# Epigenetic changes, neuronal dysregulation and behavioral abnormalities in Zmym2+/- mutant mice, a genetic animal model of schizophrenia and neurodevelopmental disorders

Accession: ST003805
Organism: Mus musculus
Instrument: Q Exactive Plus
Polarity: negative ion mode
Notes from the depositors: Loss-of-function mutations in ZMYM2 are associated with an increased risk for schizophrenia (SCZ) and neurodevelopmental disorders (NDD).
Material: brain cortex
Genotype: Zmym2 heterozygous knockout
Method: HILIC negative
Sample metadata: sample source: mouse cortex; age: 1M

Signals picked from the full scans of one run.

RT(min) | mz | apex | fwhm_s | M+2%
2.75 | 88.040 | 3.9e7 | 2 | -
2.76 | 367.106 | 2.2e6 | 8 | 3
2.76 | 87.009 | 7.0e6 | 3 | -
2.76 | 125.025 | 2.7e6 | 5 | -
2.76 | 99.009 | 2.0e6 | 2 | -
2.79 | 130.062 | 2.5e7 | 12 | -
2.80 | 124.999 | 2.0e6 | 1 | -
2.80 | 88.040 | 6.7e7 | 2 | -
2.81 | 524.279 | 1.2e7 | 5 | 4
2.81 | 500.279 | 4.7e6 | 6 | -
2.81 | 480.310 | 2.7e6 | 5 | 6
2.82 | 88.040 | 6.9e7 | 1 | -
2.83 | 478.295 | 2.2e6 | 6 | -
2.84 | 112.052 | 3.8e6 | 5 | -
2.85 | 124.999 | 2.2e6 | 3 | -
2.85 | 88.040 | 8.1e7 | 4 | -
2.85 | 265.148 | 1.1e7 | 3 | 4
2.85 | 116.072 | 5.0e6 | 1 | -
2.85 | 452.279 | 2.1e6 | 5 | 5
2.87 | 88.040 | 8.1e7 | 4 | -
2.87 | 112.052 | 4.8e6 | 2 | -
2.89 | 123.992 | 2.5e6 | 8 | -
2.89 | 89.044 | 2.3e6 | 2 | -
2.90 | 124.999 | 2.5e6 | 3 | -
2.91 | 112.052 | 4.4e6 | 2 | -
2.92 | 154.948 | 3.7e6 | 2 | -
2.92 | 123.992 | 2.6e6 | 1 | -
2.95 | 116.072 | 2.6e7 | 6 | -
2.95 | 124.999 | 3.0e6 | 4 | -
2.95 | 123.992 | 2.8e6 | 2 | -
2.96 | 88.040 | 2.0e7 | 2 | -
3.00 | 168.963 | 2.0e6 | 11 | -
3.02 | 186.974 | 3.0e6 | 12 | -
3.02 | 124.999 | 3.0e6 | 4 | -
3.03 | 154.948 | 8.8e6 | 9 | -
3.05 | 123.992 | 3.2e6 | 7 | -
3.05 | 114.056 | 1.9e6 | 2 | -
3.06 | 139.015 | 1.4e7 | 18 | -
3.06 | 182.021 | 2.1e7 | 166 | 1
3.09 | 282.085 | 1.0e7 | 7 | -
3.09 | 483.117 | 5.5e6 | 9 | 5
3.09 | 337.312 | 1.8e6 | 4 | 5
3.09 | 195.139 | 1.7e6 | 4 | -
3.10 | 124.999 | 2.1e6 | 7 | -
3.11 | 327.233 | 1.6e8 | 4 | 3
3.11 | 331.265 | 1.8e7 | 4 | 3
3.11 | 283.244 | 5.9e6 | 4 | -
3.11 | 329.249 | 4.6e6 | 5 | -
3.12 | 309.280 | 1.1e7 | 5 | 3
3.12 | 92.025 | 2.4e6 | 2 | -
3.13 | 307.265 | 4.4e6 | 5 | -
3.14 | 303.233 | 3.6e8 | 4 | 2
3.14 | 423.096 | 3.4e6 | 7 | -
3.14 | 259.243 | 1.7e6 | 4 | -
3.15 | 305.249 | 1.5e7 | 5 | 2
3.16 | 281.249 | 2.8e8 | 4 | -
3.16 | 283.264 | 1.1e8 | 4 | 2
3.16 | 92.025 | 5.5e6 | 2 | -
3.16 | 301.218 | 2.6e6 | 4 | -
3.16 | 114.056 | 9.1e6 | 5 | -
3.18 | 279.233 | 3.0e7 | 4 | 2
3.18 | 269.249 | 1.9e6 | 4 | -
3.19 | 114.056 | 7.3e6 | 2 | -
3.19 | 148.044 | 5.1e6 | 5 | -
3.20 | 255.233 | 2.2e8 | 4 | 1
3.20 | 136.028 | 2.6e6 | 7 | -
3.21 | 147.045 | 3.0e6 | 2 | -
3.21 | 135.031 | 2.1e8 | 6 | -
3.21 | 253.218 | 2.2e7 | 4 | 6
3.21 | 293.052 | 3.6e6 | 6 | -
3.21 | 123.992 | 2.3e6 | 2 | -
3.22 | 92.025 | 1.1e7 | 4 | -
3.22 | 210.008 | 4.7e6 | 4 | 4
3.23 | 164.072 | 2.3e7 | 5 | -
3.24 | 147.045 | 4.0e6 | 4 | -
3.24 | 165.075 | 2.3e6 | 5 | -
3.25 | 248.974 | 1.0e7 | 31 | -
3.25 | 154.948 | 7.2e6 | 4 | -
3.27 | 227.202 | 4.5e6 | 5 | -
3.27 | 123.992 | 2.5e6 | 4 | -
3.28 | 154.948 | 9.0e6 | 8 | -
3.28 | 172.958 | 8.2e6 | 23 | -
3.28 | 173.093 | 1.7e6 | 7 | -
3.29 | 293.176 | 1.7e6 | 6 | -
3.29 | 88.040 | 3.7e6 | 2 | -
3.30 | 124.999 | 2.9e6 | 7 | -
3.31 | 186.974 | 3.0e6 | 18 | -
3.31 | 123.992 | 2.3e6 | 7 | -
3.31 | 168.963 | 1.7e6 | 19 | -
3.33 | 124.999 | 2.7e6 | 3 | -
3.36 | 88.040 | 1.9e7 | 2 | -
3.38 | 88.040 | 2.3e7 | 2 | 1
3.38 | 469.101 | 2.8e6 | 7 | -
3.38 | 271.062 | 3.5e6 | 7 | -
3.40 | 557.138 | 1.7e6 | 7 | -
3.40 | 267.074 | 1.1e8 | 7 | 1
3.40 | 124.999 | 2.3e6 | 11 | -
3.43 | 123.992 | 1.8e6 | 11 | -
3.44 | 88.040 | 1.0e7 | 2 | -
3.44 | 154.948 | 7.4e6 | 12 | -
3.44 | 166.018 | 5.2e6 | 6 | 4
3.47 | 203.083 | 3.7e6 | 5 | -
3.51 | 146.966 | 1.7e6 | 3 | -
3.54 | 103.004 | 2.5e6 | 7 | -
3.54 | 75.009 | 1.8e6 | 7 | -
3.55 | 126.003 | 1.8e6 | 2 | -
3.56 | 117.056 | 2.8e6 | 5 | -
3.58 | 178.018 | 6.0e6 | 4 | 4
3.58 | 126.003 | 4.3e6 | 2 | -
3.58 | 145.062 | 2.0e6 | 2 | -
3.58 | 79.957 | 4.5e6 | 2 | -
3.59 | 154.948 | 4.9e6 | 2 | -
3.60 | 118.051 | 1.8e6 | 2 | -
3.61 | 79.957 | 7.4e6 | 1 | -
3.61 | 103.040 | 2.0e6 | 3 | -
3.62 | 145.062 | 9.4e6 | 2 | -
3.63 | 124.002 | 1.6e6 | 5 | -
3.64 | 127.051 | 3.1e6 | 2 | -
3.64 | 124.991 | 1.8e7 | 6 | 5
3.65 | 118.051 | 3.1e6 | 6 | -
3.66 | 89.024 | 3.6e6 | 2 | -
3.66 | 124.007 | 3.9e8 | 3 | -
3.66 | 145.062 | 2.4e7 | 2 | -
3.66 | 126.003 | 1.7e7 | 3 | -
3.67 | 127.051 | 6.8e6 | 2 | -
3.68 | 79.957 | 2.2e7 | 4 | -
3.68 | 124.007 | 4.8e8 | 4 | 5
3.68 | 125.011 | 1.0e7 | 6 | -
3.68 | 125.007 | 3.3e6 | 6 | 16
3.69 | 249.022 | 7.5e6 | 4 | -
3.69 | 89.024 | 1.4e7 | 2 | -
3.70 | 71.014 | 2.7e6 | 5 | -
3.71 | 124.012 | 2.5e6 | 3 | -
3.72 | 145.062 | 8.1e7 | 3 | -
3.72 | 89.024 | 2.9e7 | 1 | -
3.72 | 128.035 | 8.7e6 | 3 | -
3.72 | 109.041 | 3.3e6 | 3 | -
3.73 | 101.072 | 2.1e6 | 3 | -
3.73 | 125.007 | 1.7e6 | 2 | -
3.74 | 125.036 | 1.6e6 | 3 | -
3.74 | 145.062 | 1.1e8 | 2 | -
3.74 | 109.041 | 4.2e6 | 4 | -
3.75 | 127.051 | 2.6e7 | 6 | -
3.75 | 180.067 | 6.0e6 | 4 | -
3.76 | 101.072 | 2.3e6 | 2 | -
3.77 | 271.004 | 3.0e6 | 15 | 10
3.79 | 89.024 | 1.4e8 | 2 | -
3.80 | 322.115 | 1.0e7 | 3 | 2
3.82 | 221.013 | 1.4e7 | 5 | 2
3.82 | 298.990 | 2.1e6 | 6 | -
3.84 | 89.024 | 2.2e8 | 3 | 1
3.85 | 90.028 | 7.8e6 | 6 | -
3.85 | 87.009 | 2.1e6 | 7 | 13
3.85 | 187.042 | 1.6e7 | 6 | 1
3.85 | 186.046 | 3.9e6 | 6 | 26
3.86 | 208.935 | 2.0e6 | 11 | -
3.86 | 89.024 | 2.3e8 | 2 | -
3.86 | 88.041 | 3.1e6 | 3 | -
3.87 | 102.056 | 1.1e7 | 7 | -
3.88 | 468.327 | 4.1e7 | 4 | 5
3.88 | 335.080 | 5.1e6 | 6 | -
3.88 | 467.321 | 1.9e6 | 4 | -
3.88 | 218.104 | 5.7e7 | 4 | -
3.88 | 189.041 | 3.4e6 | 4 | -
3.88 | 185.022 | 1.7e6 | 4 | -
3.89 | 128.035 | 8.9e7 | 3 | -
3.89 | 89.024 | 8.4e7 | 1 | -
3.89 | 74.025 | 3.1e6 | 5 | -
3.89 | 126.020 | 1.6e6 | 3 | 6
3.90 | 88.040 | 5.4e6 | 4 | -
3.90 | 146.082 | 3.4e6 | 4 | -
3.91 | 131.046 | 2.5e6 | 6 | -
3.91 | 89.024 | 2.9e7 | 1 | -
3.91 | 187.073 | 2.5e6 | 4 | -
3.92 | 89.025 | 1.7e7 | 1 | -
3.93 | 129.019 | 1.8e6 | 2 | -
3.93 | 232.925 | 7.7e6 | 2 | -
3.93 | 124.008 | 3.4e6 | 7 | -
3.94 | 128.035 | 1.0e8 | 4 | 1
3.94 | 129.039 | 5.7e6 | 3 | -
3.94 | 88.040 | 2.1e6 | 2 | -
3.96 | 119.035 | 1.8e6 | 3 | -
3.96 | 89.024 | 1.1e7 | 5 | -
3.96 | 154.948 | 4.9e6 | 2 | -
3.96 | 129.019 | 3.6e6 | 2 | -
3.96 | 74.025 | 1.8e6 | 1 | -
3.98 | 182.021 | 8.4e6 | 58 | -
3.99 | 139.015 | 5.5e6 | 58 | -
3.99 | 119.035 | 2.4e6 | 2 | -
4.00 | 146.046 | 1.8e6 | 3 | -
4.00 | 129.019 | 5.5e6 | 4 | 1
4.03 | 214.049 | 2.6e6 | 6 | 1
4.04 | 104.035 | 1.2e7 | 2 | -
4.04 | 141.017 | 1.8e6 | 2 | -
4.05 | 104.035 | 1.3e7 | 1 | 1
4.05 | 74.025 | 3.9e6 | 7 | -
4.07 | 231.060 | 1.7e6 | 5 | -
4.08 | 154.948 | 7.3e6 | 7 | -
4.10 | 154.948 | 7.8e6 | 8 | -
4.11 | 105.019 | 3.2e6 | 2 | -
